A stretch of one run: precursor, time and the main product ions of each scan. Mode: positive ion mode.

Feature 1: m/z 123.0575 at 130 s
m/z (Th)	123.058	80.052	96.047	95.065	106.025
relative abundance	10000	4734	2167	608	608

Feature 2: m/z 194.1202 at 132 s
m/z (Th)	135.046	107.052	194.120	81.073	136.049	127.104	91.057	84.047	185.089	110.101	154.971	187.033	77.048	79.058	95.051	84.963	141.022	115.054
relative abundance	10000	3625	3569	1261	807	682	534	500	454	443	443	421	409	409	398	375	364	352

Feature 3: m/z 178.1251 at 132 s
m/z (Th)	91.056	178.126	119.049	99.007	120.055	149.985	84.961	95.087	100.945	98.062	90.949	132.959	121.940	161.067
relative abundance	10000	4182	3872	1428	807	766	704	662	662	600	559	518	456	393

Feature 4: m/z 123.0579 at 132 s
m/z (Th)	80.052	123.056	96.047	81.053	79.056
relative abundance	10000	9775	3386	426	269

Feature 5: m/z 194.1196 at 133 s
m/z (Th)	135.046	107.051	194.122	84.084	105.048	108.056	95.057	107.073	109.070	136.051	103.057	116.979	136.075	74.979	91.057	77.041	107.961	104.066
relative abundance	10000	8037	2085	1115	866	425	417	337	329	313	297	297	273	257	257	225	225	201

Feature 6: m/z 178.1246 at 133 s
m/z (Th)	91.056	119.051	178.126	92.064	140.957	131.960	159.949	120.081	106.032	132.959	104.908	120.051	125.006	125.960	97.010
relative abundance	10000	6108	3503	757	509	461	450	438	426	402	379	379	367	331	225

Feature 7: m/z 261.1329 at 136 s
m/z (Th)	261.134	163.069	135.096	85.067	181.032	182.127	115.100	110.060	107.015	112.089	200.129	144.082	203.023	110.079	210.079	84.084	159.103	209.118
relative abundance	10000	1145	1119	1094	1094	1069	942	865	840	814	814	789	789	764	764	738	738	712

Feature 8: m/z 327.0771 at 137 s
m/z (Th)	134.049	247.122	108.071	175.076	110.074	106.054	135.050	327.077	215.093	149.072	123.083	103.056	145.078	159.077	248.122	133.065	109.079	113.077
relative abundance	10000	7646	3894	2700	884	811	722	698	641	624	584	527	527	511	511	495	479	462

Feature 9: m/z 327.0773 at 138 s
m/z (Th)	134.049	247.122	175.075	108.071	106.055	248.123	149.075	81.046	110.075	132.069	147.081	79.057	113.074	135.054	146.074	200.071	83.051	84.084
relative abundance	10000	8066	2085	1390	1039	739	689	570	532	526	514	501	501	476	426	413	407	401

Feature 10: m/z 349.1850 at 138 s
m/z (Th)	349.185	84.083	118.066	137.099	79.057	270.111	150.096	146.062	86.067	106.065	185.084	284.133	91.058	109.066	114.099	122.079	121.093	265.153
relative abundance	10000	1370	1274	841	781	781	769	649	637	613	613	601	589	553	529	529	517	493

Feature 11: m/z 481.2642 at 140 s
m/z (Th)	481.263	184.077	125.002	86.100	120.085	84.082	98.986	110.073	129.105	86.065	127.052	167.049	177.038	123.077	143.086	122.957	105.069	95.060
relative abundance	10000	1628	1412	713	475	441	333	285	276	272	264	255	238	233	220	212	203	194

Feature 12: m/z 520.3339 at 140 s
m/z (Th)	86.099	89.061	184.075	84.083	177.115	520.333	503.318	133.089	120.084	483.240	129.104	97.067	87.048	467.919	143.088	312.122	166.092	117.072
relative abundance	10000	8994	6230	5293	3875	3738	3459	2388	2284	2249	2214	2076	1937	1833	1765	1696	1661	1626

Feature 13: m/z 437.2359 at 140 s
m/z (Th)	437.238	86.098	184.076	84.083	129.074	102.058	120.083	93.074	125.063	131.089	105.048	103.059	111.090	165.057	172.084	97.069	93.048	380.181
relative abundance	10000	1849	1523	1087	596	575	575	554	547	519	512	457	443	429	339	332	319	312

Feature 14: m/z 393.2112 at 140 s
m/z (Th)	86.101	184.079	91.056	81.072	149.100	79.059	180.104	227.168	229.164	84.083	117.071	177.078	97.064	123.057	116.060	154.093	215.076	159.076
relative abundance	10000	7815	7190	6774	6667	6565	6458	6149	5732	5417	5417	5417	5208	5208	5104	5000	4896	4792

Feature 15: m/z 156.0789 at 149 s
m/z (Th)	156.081	141.058	124.052	82.031	111.020	113.065	154.064	98.984	110.062	92.054	102.949	99.058	114.062	100.043	120.092	98.049	96.045	81.022
relative abundance	10000	3420	3005	2478	1908	1688	1075	965	921	877	855	789	768	702	680	570	548	351

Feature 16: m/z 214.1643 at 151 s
m/z (Th)	79.024	191.153	99.066	123.076	91.058	153.997	125.018	105.074	171.081	94.039	99.010	121.103	95.020	159.085	173.138	77.044	97.067	100.110
relative abundance	10000	3171	1964	1903	1510	1360	1238	1118	997	967	936	936	876	876	846	815	755	695

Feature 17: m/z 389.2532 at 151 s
m/z (Th)	389.252	387.236	205.133	79.057	81.073	105.072	109.067	91.057	178.121	123.088	140.147	121.104	115.056	133.069	107.051	167.145	203.105	97.064
relative abundance	10000	6919	6890	4902	4707	4509	3643	2661	2661	2549	2437	2325	2297	2185	2129	1989	1904	1765

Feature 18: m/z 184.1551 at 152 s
m/z (Th)	156.140	81.072	85.067	91.057	166.097	111.049	100.070	139.078	128.069	121.101	123.086	136.952	174.096	184.151	155.953	110.106	155.985	124.087
relative abundance	10000	5287	3068	2961	2274	2221	2168	1957	1852	1798	1798	1639	1534	1375	1164	1111	1111	952

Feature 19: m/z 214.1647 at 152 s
m/z (Th)	79.024	95.018	159.058	191.149	80.025	91.056	79.057	129.072	97.105	173.137	97.047	137.102	149.135	77.008	109.103	107.057	128.065	156.130
relative abundance	10000	2115	1597	1558	1443	1135	1000	1000	942	923	769	769	750	731	673	654	615	577

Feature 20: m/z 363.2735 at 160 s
m/z (Th)	171.016	155.022	137.009	153.006	121.016	75.029	172.017	81.074	173.012	139.025	157.001	79.056	107.084	189.029	138.007	363.273	119.002	117.077
relative abundance	10000	4084	3362	3123	2208	1115	923	854	846	792	692	662	623	600	585	585	577	492

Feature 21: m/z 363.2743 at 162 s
m/z (Th)	171.016	155.021	153.006	121.015	137.010	93.038	157.000	139.026	118.998	363.278	75.029	172.014	251.150	91.055	173.023	156.015	138.989	361.196
relative abundance	10000	2839	2499	2028	1951	1296	1243	1132	961	795	737	654	501	460	460	430	359	354

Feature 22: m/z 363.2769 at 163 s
m/z (Th)	171.016	155.023	137.010	153.007	157.001	121.015	131.090	189.026	119.000	172.015	173.014	139.026	95.089	154.002	156.022	158.994	138.013	251.153
relative abundance	10000	2937	2141	2009	1785	1054	692	676	670	643	643	632	538	533	516	461	439	423

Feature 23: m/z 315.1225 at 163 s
m/z (Th)	315.124	93.072	123.082	91.057	95.089	79.056	110.059	299.190	81.072	156.084	218.197	168.096	195.094	183.098	110.109	105.044	127.115	128.060
relative abundance	10000	3467	2600	2311	2311	2274	1986	1877	1769	1625	1625	1481	1481	1444	1407	1372	1372	1372

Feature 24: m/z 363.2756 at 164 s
m/z (Th)	171.016	155.022	137.012	153.005	157.002	121.016	172.017	93.071	119.085	84.084	81.036	93.038	91.059	251.153	139.025	79.025	173.017	154.983
relative abundance	10000	3696	2236	1997	1855	899	656	587	355	334	330	330	326	323	315	312	304	283

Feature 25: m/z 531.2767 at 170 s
m/z (Th)	119.088	120.091	91.056	133.067	107.087	184.075	117.071	118.090	531.271	135.082	83.051	79.059	145.104	85.031	104.108	105.072	121.098	105.045
relative abundance	10000	1338	1151	863	780	396	330	298	282	268	227	213	165	158	157	155	153	152

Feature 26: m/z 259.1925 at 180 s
m/z (Th)	101.062	83.054	111.046	129.058	112.049	183.176	148.089	182.093	108.080
relative abundance	10000	3647	3105	3105	941	870	753	753	706

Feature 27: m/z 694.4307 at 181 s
m/z (Th)	184.076	86.099	125.002	185.078	104.109	658.406	692.410	98.986	143.012	126.007	87.103
relative abundance	10000	3176	2046	784	330	256	144	138	135	119	110

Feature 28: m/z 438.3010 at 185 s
m/z (Th)	266.287	438.304	84.085	267.281	284.299	123.084	81.074	98.990	337.198	184.076	175.108	285.295	421.298	105.077	191.000	98.102	113.111	159.064
relative abundance	10000	6929	3660	2712	2712	1602	1503	1471	1471	1438	1405	1274	1274	1242	1242	1177	1177	1177

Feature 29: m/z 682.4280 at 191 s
m/z (Th)	184.076	86.099	125.002	185.078	646.406	104.109	682.431	87.102	98.986	341.304	680.407	186.082
relative abundance	10000	2908	2595	612	292	236	223	219	215	168	112	111

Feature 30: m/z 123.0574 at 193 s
m/z (Th)	123.057	80.051	96.050	107.049	81.052
relative abundance	10000	7437	2334	980	375

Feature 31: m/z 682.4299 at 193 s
m/z (Th)	184.075	86.099	125.001	185.079	98.986	682.428	680.432	341.301	143.008	81.074	186.079	166.062	679.441	104.110	147.118	120.085	87.100
relative abundance	10000	3074	2334	948	401	242	194	174	166	163	151	146	142	125	110	103	102

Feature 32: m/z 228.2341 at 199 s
m/z (Th)	228.236	88.078	93.076	144.144	186.188	90.952	79.055	129.068	159.079	161.114	86.063
relative abundance	10000	1812	1287	1181	1076	997	892	840	656	656	551

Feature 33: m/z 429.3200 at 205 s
m/z (Th)	429.323	85.030	184.076	125.001	147.085	315.169	120.082	336.158	85.105	190.177	310.301	84.081	86.099	155.092	370.296	189.148	91.056	109.063
relative abundance	10000	6309	2605	1042	967	610	595	565	551	551	536	521	521	521	506	491	461	461

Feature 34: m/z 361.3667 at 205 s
m/z (Th)	119.088	91.056	120.091	117.072	240.270	104.065	361.371	241.274	92.059	93.073	103.056	115.055	131.063	171.018	268.298	121.068	109.066	95.052
relative abundance	10000	5054	1503	1431	1019	790	464	311	283	257	242	185	181	159	146	142	118	113

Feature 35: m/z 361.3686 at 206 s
m/z (Th)	119.088	91.057	117.073	240.271	120.092	104.064	361.371	92.066	242.286	269.303	93.073	79.057	171.023	105.042	268.302	103.056	157.008	110.035
relative abundance	10000	4136	1654	1154	898	404	398	273	264	262	236	211	199	193	191	180	105	100

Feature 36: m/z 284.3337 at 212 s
m/z (Th)	284.333	121.068	93.076	153.125
relative abundance	10000	1033	930	620

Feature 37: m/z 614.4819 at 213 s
m/z (Th)	184.076	89.063	133.088	125.001	86.099	614.486	87.046	185.081	341.304	415.247	85.067	310.310	81.033	81.081	133.067	165.130	127.044	172.117
relative abundance	10000	5322	4158	2993	2634	1936	1613	1309	1129	1111	1039	1003	914	878	878	842	789	789

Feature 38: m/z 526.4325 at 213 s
m/z (Th)	184.076	125.002	86.099	89.063	104.108	327.203	341.305	524.375	98.989	526.437	133.089	123.115	155.008	88.040	95.089	82.075	185.079	354.304
relative abundance	10000	5283	3325	2458	2302	2213	1713	1602	1458	1135	1112	956	701	690	679	578	556	545

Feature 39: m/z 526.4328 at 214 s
m/z (Th)	184.076	89.063	86.099	327.201	125.000	104.110	88.042	133.090	341.308	98.985	524.369	526.432	87.102	185.074	79.057	342.304	107.089	123.078
relative abundance	10000	7329	4922	4714	3062	2455	2418	2065	1920	1641	1482	1361	1106	972	765	753	717	681

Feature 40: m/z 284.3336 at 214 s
m/z (Th)	284.332	91.060	129.012	121.104	84.092
relative abundance	10000	1230	1096	856	722

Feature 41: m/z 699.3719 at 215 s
m/z (Th)	184.076	86.099	125.002	439.340	81.075	440.341	185.076	95.087	341.310	81.038	143.013	83.088	93.071	109.104	91.054	85.104	104.110	83.052
relative abundance	10000	3086	1853	1768	875	778	722	637	588	558	506	439	421	406	365	331	309	287

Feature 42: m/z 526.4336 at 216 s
m/z (Th)	184.076	86.100	104.109	125.005	133.087	327.201	89.062	526.434	524.381	87.047	95.089	328.212	98.987	87.102	341.310	105.074	85.102	385.282
relative abundance	10000	5205	3147	3035	2910	2615	2517	2112	1874	1482	1482	1189	1147	1091	951	909	881	629

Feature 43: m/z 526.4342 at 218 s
m/z (Th)	184.075	86.100	98.987	104.108	125.003	341.304	89.064	95.089	105.073	85.034	524.371	171.119	134.094	123.057	506.356	354.297	225.038	103.065
relative abundance	10000	9771	5483	4490	3552	3552	3181	2983	1818	1761	1704	1534	1477	1421	1392	1364	1108	1080

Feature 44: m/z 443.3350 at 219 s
m/z (Th)	443.336	86.100	125.002	109.102	184.072	95.095	137.052	83.077	84.080	427.311	87.104	259.011	133.103	266.284	309.171	225.033	81.073	105.047
relative abundance	10000	1714	872	639	487	456	436	385	385	365	355	355	345	345	335	324	294	294

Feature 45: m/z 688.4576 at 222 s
m/z (Th)	184.076	86.099	125.003	104.108	185.077	123.082	688.448	81.073	105.073	166.073	87.102	99.048	163.082	98.988	341.306	79.057	686.433	95.091
relative abundance	10000	2537	1307	218	216	214	205	148	142	140	138	134	131	115	115	111	111	101

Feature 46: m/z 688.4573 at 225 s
m/z (Th)	184.076	86.099	125.002	185.077	104.110	688.457	98.986	143.011	87.101	126.006	121.067	79.059	147.081	93.071	97.068	83.088	313.281	95.052
relative abundance	10000	4146	2856	606	452	387	320	259	250	249	224	159	155	150	121	114	111	106

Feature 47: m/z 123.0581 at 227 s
m/z (Th)	80.052	123.054	83.060	96.048	78.035
relative abundance	10000	7046	2108	1747	783

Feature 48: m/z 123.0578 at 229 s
m/z (Th)	80.051	123.058	78.036	98.956	83.061
relative abundance	10000	3538	997	665	249

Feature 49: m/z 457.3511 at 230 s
m/z (Th)	457.352	184.074	85.032	198.117	80.059	189.005	197.077	94.041	119.088	400.280	156.987	313.300	169.086	387.179	333.242	337.290	93.071	147.078
relative abundance	10000	1443	809	684	497	497	473	448	435	435	423	423	398	398	385	385	361	348

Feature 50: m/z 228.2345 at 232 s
m/z (Th)	228.234	147.120	83.088	79.062	81.075	110.108	84.083	123.081
relative abundance	10000	1523	1453	905	905	762	619	547

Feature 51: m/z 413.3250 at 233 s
m/z (Th)	413.323	337.285	117.073	95.064	184.078	136.081	193.113	109.101	131.090	146.169	95.088	190.123	227.137	329.303	86.097	308.299	79.059	227.179
relative abundance	10000	1276	1094	1068	1068	938	911	886	859	859	833	833	781	729	677	625	573	547

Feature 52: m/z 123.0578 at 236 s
m/z (Th)	123.057	80.052	96.046	79.043
relative abundance	10000	5249	3049	1197

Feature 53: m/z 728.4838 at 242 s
m/z (Th)	184.075	86.099	125.002	728.484	185.077	143.012	91.054	98.988	104.110	79.056	126.008	105.045	97.066	224.113	83.090	186.088	143.089	87.104
relative abundance	10000	2783	2013	323	258	240	222	193	191	176	160	133	129	127	116	111	107	102

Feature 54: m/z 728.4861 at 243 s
m/z (Th)	184.076	86.099	125.002	104.109	728.493	185.077	95.053	341.304	117.076	124.079	142.028	121.065	169.102	143.014	81.072	181.067	109.105	665.185
relative abundance	10000	3157	2754	457	427	400	220	196	188	180	177	158	147	144	141	136	133	133

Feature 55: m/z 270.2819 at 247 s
m/z (Th)	270.282	84.085	88.077	118.976	268.753	138.094	97.065
relative abundance	10000	329	320	283	274	265	183

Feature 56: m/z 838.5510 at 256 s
m/z (Th)	184.075	86.099	125.003	185.079	836.547	104.111	105.072	79.057	81.073	107.051	697.512	87.102	341.306	91.056
relative abundance	10000	2256	1738	774	244	213	192	154	130	120	118	116	105	101

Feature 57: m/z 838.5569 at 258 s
m/z (Th)	184.075	86.099	125.002	185.080	104.110	836.547	838.559	98.986	79.057	129.071	81.072	341.303	91.056
relative abundance	10000	1935	1394	464	301	222	173	163	123	112	110	107	102

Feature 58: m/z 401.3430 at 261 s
m/z (Th)	401.340	105.072	95.088	175.116	81.074	149.135	133.107	184.075	109.103	163.114	383.331	247.241	142.079	197.132	187.113	157.100	173.096	147.116
relative abundance	10000	6255	4705	3423	2783	2561	2488	1946	1823	1626	1602	1552	1527	1428	1355	1331	1331	1305

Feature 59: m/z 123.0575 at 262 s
m/z (Th)	123.057	80.052	84.067	95.060
relative abundance	10000	9751	1201	1201

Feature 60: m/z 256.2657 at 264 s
m/z (Th)	256.264	84.084	238.263	133.080	105.045	105.073	179.097
relative abundance	10000	1832	1361	1262	891	792	643

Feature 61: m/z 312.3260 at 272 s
m/z (Th)	312.330	88.078	156.079	156.016	92.051	102.094	230.078	123.029	109.070	113.076	108.044	82.047	80.051	191.084	89.081	142.057	174.067	93.060
relative abundance	10000	3811	3398	1945	1100	1022	1022	982	884	825	707	688	668	668	648	648	609	589

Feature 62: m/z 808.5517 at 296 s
m/z (Th)	184.075	86.099	125.001	185.079	91.056	104.110	649.519	81.073	98.985	79.058	186.079	95.088	650.523	85.105	157.104	790.539	105.071
relative abundance	10000	2064	1440	566	395	252	230	212	198	184	160	140	135	112	112	105	101

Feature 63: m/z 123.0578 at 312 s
m/z (Th)	123.057	78.038	80.051
relative abundance	10000	2917	2361

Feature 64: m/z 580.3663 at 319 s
m/z (Th)	184.076	125.002	86.099	580.359	185.083	282.282	98.987	397.279	75.047	166.063	296.303	439.324	153.133	215.134	447.294	91.056	81.075	280.265
relative abundance	10000	4875	2795	1364	668	554	277	277	270	270	270	270	263	257	257	243	236	236

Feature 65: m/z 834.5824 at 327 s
m/z (Th)	184.075	86.098	125.002	185.078	832.583	104.109	186.082	830.554	647.486	831.560	834.594	146.984	87.103
relative abundance	10000	1968	1486	572	232	164	133	107	106	104	104	103	101

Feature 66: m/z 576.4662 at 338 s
m/z (Th)	105.003	184.073	531.410	77.008	125.001	86.099	532.416	177.020	106.005	345.221	273.188	123.013	104.110	129.112	265.804	433.288	106.996	113.133
relative abundance	10000	4763	3875	2296	1857	1707	977	762	719	708	698	622	612	472	472	472	461	408

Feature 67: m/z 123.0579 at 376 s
m/z (Th)	123.057	80.052	78.038
relative abundance	10000	3892	3408

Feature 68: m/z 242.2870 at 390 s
m/z (Th)	242.287	223.174	126.098	119.055	129.051	147.036	105.074	98.107	147.058	163.115	145.044	143.058	129.031	172.117	123.079	223.256
relative abundance	10000	1478	1130	1044	1014	986	956	928	928	928	782	724	696	609	435	406

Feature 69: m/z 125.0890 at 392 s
m/z (Th)	125.088	83.063	84.058
relative abundance	10000	5000	5000

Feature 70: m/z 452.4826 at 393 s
m/z (Th)	452.488	228.233	88.079	256.267	200.206	83.087	144.144	102.091	214.268	257.286	96.052	229.246	313.275	97.105	172.990	89.080	93.073	153.006
relative abundance	10000	2487	1820	1279	1099	1054	450	414	351	351	342	342	342	297	216	207	207	207

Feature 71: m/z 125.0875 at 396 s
m/z (Th)	83.064	84.053	107.063	125.084
relative abundance	10000	3796	2954	1772

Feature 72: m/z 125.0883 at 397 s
m/z (Th)	83.063	125.086	84.059	107.076
relative abundance	10000	8868	3459	2856

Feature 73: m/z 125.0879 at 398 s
m/z (Th)	83.062	125.086	84.059	79.018	81.054
relative abundance	10000	8810	3032	2179	1895

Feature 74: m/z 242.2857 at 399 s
m/z (Th)	242.287	202.124	129.050	81.071	105.048	133.023	205.119	227.127	170.092	169.062	200.114	213.101	225.149
relative abundance	10000	1573	1296	856	764	764	671	602	579	555	486	486	486

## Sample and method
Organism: Mus musculus
MS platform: maXis
Material: heart tissue
Health: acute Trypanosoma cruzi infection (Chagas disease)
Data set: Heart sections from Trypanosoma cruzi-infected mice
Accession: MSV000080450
